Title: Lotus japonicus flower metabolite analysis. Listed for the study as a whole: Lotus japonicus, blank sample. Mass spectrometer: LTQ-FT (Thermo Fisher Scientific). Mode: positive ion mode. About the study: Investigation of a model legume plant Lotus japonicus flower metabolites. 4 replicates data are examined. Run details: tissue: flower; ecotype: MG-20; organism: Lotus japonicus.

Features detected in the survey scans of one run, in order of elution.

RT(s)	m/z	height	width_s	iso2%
2855	300.201	3.1e3	12	-
2857	271.187	4.7e3	6	-
2858	1119.558	7.6e3	8	-
2858	1105.578	6.6e3	11	-
2858	845.283	4.8e3	10	-
2858	284.206	3.7e3	17	-
2859	805.290	7.2e3	10	-
2860	886.463	7.5e3	17	-
2860	680.312	3.1e3	8	-
2860	207.159	2.9e3	17	-
2860	283.175	2.6e3	7	-
2861	918.489	3.5e3	18	-
2862	900.406	1.2e4	9	-
2862	1066.491	6.2e3	9	-
2863	1252.635	3.7e3	16	-
2864	1253.611	4.6e3	6	-
2864	1128.393	3.2e3	15	-
2865	539.306	3.8e3	4	-
2866	651.302	1.4e4	9	-
2866	250.209	2.3e3	23	-
2868	889.427	3.4e3	9	-
2868	300.201	3.0e3	6	-
2868	240.180	2.4e3	10	-
2868	754.348	2.4e3	7	-
2869	207.159	2.6e3	14	-
2871	906.453	1.3e4	13	-
2872	649.286	1.0e4	11	-
2872	284.206	4.0e3	14	-
2873	271.188	5.7e3	39	-
2873	980.376	4.5e3	14	-
2875	907.456	6.0e3	14	-
2875	502.264	2.3e3	8	-
2879	608.255	1.4e4	9	-
2880	1066.490	6.5e3	7	-
2880	252.216	5.0e3	22	-
2882	860.297	4.8e3	9	-
2883	840.328	1.3e4	10	-
2883	1249.621	5.6e3	13	26
2883	805.291	3.6e3	9	-
2884	682.328	6.6e3	10	-
2887	468.317	8.5e3	8	-
2887	862.428	5.9e3	9	-
2887	826.370	2.9e3	6	-
2888	567.338	5.1e3	8	-
2888	1252.630	2.9e3	16	-
2889	451.290	7.7e3	10	-
2890	266.232	1.3e4	7	-
2890	250.209	3.5e3	16	-
2891	628.354	9.6e3	8	-
2891	758.380	4.4e3	15	-
2892	593.316	3.0e3	6	-
2893	224.185	2.6e3	9	-
2894	266.232	1.4e4	38	-
2894	284.206	5.1e3	23	-
2894	344.228	3.6e3	41	-
2894	207.159	2.6e3	21	-
2898	1139.454	4.1e3	34	-
2898	295.267	3.7e3	10	-
2899	252.216	4.7e3	21	-
2902	207.159	3.4e3	12	-
2902	224.185	3.1e3	17	-
2903	904.437	3.4e3	11	-
2904	284.206	4.9e3	14	-
2905	622.343	8.1e3	9	-
2905	300.201	3.4e3	27	-
2907	271.188	6.3e3	13	-
2907	295.267	3.0e3	9	-
2908	727.375	1.3e4	8	-
2908	932.317	1.2e4	10	-
2908	760.359	1.0e4	9	-
2908	749.356	6.4e3	8	-
2909	610.183	2.7e3	9	-
2910	577.155	5.8e3	15	-
2910	709.364	5.7e3	9	-
2911	682.328	1.7e4	10	-
2911	433.113	6.2e3	12	-
2911	250.209	2.7e3	36	-
2912	436.124	9.3e3	12	-
2914	538.192	7.0e3	8	-
2914	754.327	4.9e3	8	-
2914	284.206	4.4e3	6	-
2914	391.284	3.7e3	10	-
2916	267.235	2.4e3	21	-
2920	271.187	6.4e3	20	-
2922	649.287	1.0e4	10	-
2922	666.313	5.2e3	11	-
2923	593.150	3.1e3	5	-
2925	631.276	3.8e3	10	-
2925	332.279	3.0e3	5	-
2926	249.206	1.6e4	38	-
2926	252.216	5.1e3	19	-
2927	932.318	8.7e3	10	-
2927	1249.621	5.1e3	16	-
2928	1221.990	2.3e3	6	-
2932	735.306	7.6e3	12	-
2932	538.192	4.5e3	8	-
2933	1133.537	8.5e3	8	-
2933	295.267	3.3e3	6	-
2934	1205.559	3.5e3	6	-
2935	577.155	9.0e3	13	-
2935	502.265	6.8e3	20	-
2935	271.187	6.5e3	9	-
2935	757.289	6.3e3	13	-
2935	284.206	5.0e3	21	-
2936	992.453	4.3e3	8	-
2936	252.216	4.0e3	13	-
2937	752.311	4.3e3	13	-
2937	317.065	3.6e3	10	-
2937	773.253	2.7e3	8	-
2937	239.148	2.3e3	10	-
2938	707.360	7.3e3	8	-
2938	744.402	3.6e3	11	-
2939	256.175	2.6e3	14	-
2942	505.284	5.2e3	8	-
2942	509.236	4.5e3	10	-
2944	207.159	4.2e3	16	-
2944	1223.606	3.0e3	8	-
2945	504.280	1.9e4	10	-
2947	295.267	3.6e3	21	-
2948	224.185	3.5e3	47	-
2949	344.228	3.8e3	42	-
2950	991.362	8.8e3	8	-
2950	969.379	8.0e3	9	-
2950	1152.490	5.7e3	8	-
2950	1007.326	3.6e3	4	-
2951	1110.382	4.5e3	9	-
2951	862.427	3.3e3	7	-
2953	898.391	6.3e3	9	-
2953	679.353	4.9e3	10	-
2953	992.366	2.5e3	8	-
2954	655.274	1.1e4	12	-
2954	394.207	1.1e4	10	-
2955	559.272	1.6e4	9	-
2955	707.348	6.4e3	11	-
2955	1090.599	5.9e3	7	-
2955	959.520	5.4e3	9	-
2955	519.280	4.3e3	7	-
2955	992.453	3.9e3	10	-
2956	742.385	1.7e4	8	-
2956	678.350	1.3e4	9	-
2956	271.187	5.9e3	15	-
2956	993.457	4.5e3	12	-
2956	591.210	3.8e3	6	-
2956	581.255	3.0e3	7	-
2957	575.237	7.2e3	8	-
2957	537.279	3.5e3	5	-
2959	300.201	3.9e3	41	-
2959	628.354	3.6e3	5	-
2959	388.254	2.6e3	36	-
2960	252.216	5.9e3	21	-
2962	436.124	9.6e3	8	-
2962	932.317	4.6e3	14	-
2962	1022.501	4.5e3	6	-
2963	758.380	5.0e3	12	-
2964	284.206	4.0e3	23	-
2964	650.318	2.9e3	15	-
2965	207.158	2.6e3	13	-
2966	1191.582	5.0e3	12	-
2967	745.244	7.4e3	8	-
2968	379.161	2.0e4	11	-
2968	740.289	1.7e4	9	-
2968	384.116	9.2e3	10	-
2969	362.129	7.1e3	12	-
2969	380.164	4.9e3	11	-
2969	379.155	4.3e3	8	-
2970	680.312	9.8e3	16	-
2970	1192.584	3.2e3	7	-
2971	906.453	6.2e3	8	-
2971	1281.614	3.9e3	7	-
2971	678.349	3.6e3	5	-
2972	1126.453	3.0e3	6	-
2973	300.202	2.8e3	5	-
2974	295.267	3.0e3	15	-
2976	978.447	2.3e3	10	-
2979	600.270	6.6e3	10	-
2981	284.206	4.0e3	20	-
2981	477.139	2.6e3	7	-
2981	267.235	2.4e3	7	-
2982	328.233	3.5e3	14	-
2982	1007.472	2.8e3	14	-
2984	266.232	1.3e4	39	-
2984	727.375	4.5e3	7	-
2984	295.267	3.7e3	11	-
2984	686.323	3.6e3	14	-
2984	224.185	2.9e3	23	-
2985	992.454	6.3e3	11	-
2985	252.216	4.7e3	4	-
2985	391.284	2.9e3	37	-
2985	628.290	2.9e3	10	-
2985	1127.458	2.6e3	7	-
2988	294.263	1.7e4	39	-
2990	493.131	5.2e3	8	-
2990	742.385	2.7e3	14	-
2991	207.159	2.7e3	9	-
2992	973.462	6.0e3	8	-
2992	995.481	5.5e3	9	-
2992	252.216	4.2e3	6	-
2992	504.280	2.8e3	7	-
2992	1121.997	2.3e3	20	-
2993	447.128	5.4e3	6	-
2993	284.208	3.5e3	5	-
2993	502.264	3.2e3	17	-
2993	388.254	2.9e3	15	-
2993	488.167	2.7e3	11	-
2993	267.235	2.4e3	17	-
2994	742.422	2.6e3	30	-
2996	1335.623	1.4e4	10	-
2996	830.380	1.1e4	9	-
2996	813.353	4.5e3	7	-
2996	300.201	2.8e3	4	-
2997	271.188	7.0e3	5	-
2997	224.185	2.4e3	7	-
2998	394.207	3.5e3	11	-
